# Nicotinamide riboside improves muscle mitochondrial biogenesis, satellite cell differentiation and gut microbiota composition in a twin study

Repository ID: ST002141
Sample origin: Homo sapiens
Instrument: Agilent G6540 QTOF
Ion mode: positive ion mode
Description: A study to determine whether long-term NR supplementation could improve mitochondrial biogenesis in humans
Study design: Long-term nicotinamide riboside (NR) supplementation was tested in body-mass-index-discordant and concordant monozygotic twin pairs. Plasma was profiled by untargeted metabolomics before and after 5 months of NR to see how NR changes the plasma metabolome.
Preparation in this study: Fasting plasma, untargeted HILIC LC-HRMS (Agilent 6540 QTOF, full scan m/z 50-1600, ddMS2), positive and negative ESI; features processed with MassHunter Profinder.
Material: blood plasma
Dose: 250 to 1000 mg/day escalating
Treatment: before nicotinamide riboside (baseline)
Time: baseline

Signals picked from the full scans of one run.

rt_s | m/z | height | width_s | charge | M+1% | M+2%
418 | 225.134 | 5.4e2 | 5 | - | - | -
418 | 223.155 | 4.5e2 | 10 | - | - | -
418 | 114.055 | 4.4e2 | 6 | - | - | -
418 | 162.125 | 3.9e2 | 5 | - | - | -
418 | 644.494 | 3.8e2 | 4 | - | - | -
418 | 169.096 | 3.7e2 | 5 | - | - | -
419 | 214.253 | 6.1e2 | 13 | - | - | -
419 | 243.287 | 5.0e2 | 8 | - | - | -
419 | 222.149 | 4.9e2 | 2 | - | - | -
419 | 311.310 | 4.7e2 | 13 | - | - | -
420 | 179.127 | 6.2e2 | 23 | - | - | -
420 | 124.040 | 4.5e2 | 10 | - | - | -
420 | 289.290 | 3.8e2 | 4 | - | - | -
420 | 101.059 | 3.7e2 | 10 | - | - | -
420 | 168.016 | 5.6e2 | 30 | - | - | -
420 | 273.256 | 5.2e2 | 4 | - | - | -
420 | 242.221 | 5.1e2 | 10 | - | - | -
420 | 444.246 | 3.6e2 | 8 | - | - | -
421 | 409.368 | 6.7e2 | 3 | - | - | -
421 | 166.088 | 4.8e2 | 2 | - | - | -
421 | 308.290 | 6.1e2 | 3 | - | - | -
421 | 359.901 | 4.8e2 | 8 | - | - | -
421 | 228.232 | 4.6e2 | 9 | - | - | -
422 | 336.315 | 5.8e2 | 7 | - | - | -
422 | 571.455 | 3.8e2 | 6 | - | - | -
423 | 483.407 | 6.8e2 | 6 | - | - | -
423 | 285.299 | 6.1e2 | 4 | - | - | -
423 | 384.403 | 5.7e2 | 7 | - | - | -
423 | 302.304 | 6.5e2 | 23 | - | - | -
423 | 195.185 | 6.4e2 | 22 | - | - | -
423 | 284.329 | 6.4e2 | 12 | - | - | -
423 | 203.064 | 5.7e2 | 13 | - | - | -
423 | 271.916 | 5.6e2 | 16 | - | - | -
423 | 111.055 | 4.4e2 | 20 | - | - | -
423 | 557.440 | 3.7e2 | 3 | - | - | -
424 | 572.450 | 6.9e2 | 40 | - | - | -
424 | 314.342 | 5.6e2 | 20 | - | - | -
424 | 111.092 | 5.6e2 | 7 | - | - | -
424 | 333.301 | 4.3e2 | 6 | - | - | -
424 | 316.322 | 3.9e2 | 24 | - | - | -
